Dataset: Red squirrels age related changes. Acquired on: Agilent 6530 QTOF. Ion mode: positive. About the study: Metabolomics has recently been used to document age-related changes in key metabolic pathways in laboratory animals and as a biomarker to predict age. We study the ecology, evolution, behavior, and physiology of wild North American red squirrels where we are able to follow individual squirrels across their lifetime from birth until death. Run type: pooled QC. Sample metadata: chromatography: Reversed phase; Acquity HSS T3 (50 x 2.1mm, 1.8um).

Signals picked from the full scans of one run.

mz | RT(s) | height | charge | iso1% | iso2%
556.281 | 1312 | 5.3e3 | 1 | 49 | 30
548.291 | 1312 | 5.2e3 | 2 | 61 | -
798.964 | 1312 | 5.0e3 | 2 | 102 | -
288.625 | 1312 | 4.8e3 | - | - | -
400.379 | 1312 | 4.5e3 | - | - | -
544.781 | 1312 | 4.4e3 | - | - | -
600.261 | 1312 | 2.8e3 | - | - | -
500.309 | 1312 | 2.6e3 | 1 | 47 | -
803.940 | 1312 | 2.5e3 | 2 | 70 | -
546.285 | 1313 | 1.1e4 | 2 | 58 | -
286.625 | 1313 | 6.7e3 | 2 | 37 | -
993.591 | 1313 | 3.6e3 | 1 | 70 | -
434.324 | 1313 | 2.7e3 | - | - | -
431.316 | 1314 | 5.5e3 | - | - | -
299.258 | 1314 | 5.0e3 | - | - | -
525.298 | 1314 | 4.5e3 | - | - | -
309.221 | 1314 | 2.8e3 | - | - | -
498.261 | 1314 | 1.3e4 | 1 | 31 | -
257.615 | 1314 | 3.7e3 | - | - | -
940.491 | 1314 | 3.7e3 | 1 | 62 | -
301.217 | 1315 | 1.4e4 | 1 | 25 | -
467.743 | 1315 | 7.3e3 | 2 | 51 | -
253.216 | 1315 | 2.5e3 | - | - | -
209.086 | 1315 | 7.5e3 | 2 | 22 | -
381.233 | 1315 | 7.2e3 | - | - | -
211.027 | 1315 | 6.8e3 | - | - | -
193.017 | 1315 | 5.8e3 | - | - | -
795.372 | 1315 | 5.0e3 | - | - | -
361.220 | 1315 | 4.0e3 | - | - | -
697.432 | 1315 | 3.6e3 | - | - | -
237.148 | 1315 | 3.4e3 | - | - | -
120.995 | 1315 | 2.8e3 | - | - | -
455.745 | 1315 | 2.7e3 | - | - | -
801.392 | 1315 | 2.6e3 | - | - | -
239.199 | 1315 | 2.6e3 | - | - | -
474.159 | 1315 | 2.4e3 | - | - | -
476.162 | 1316 | 5.9e3 | - | - | -
389.303 | 1316 | 5.1e3 | 1 | 40 | -
298.268 | 1316 | 5.0e3 | - | - | -
337.212 | 1316 | 4.9e3 | 1 | 26 | -
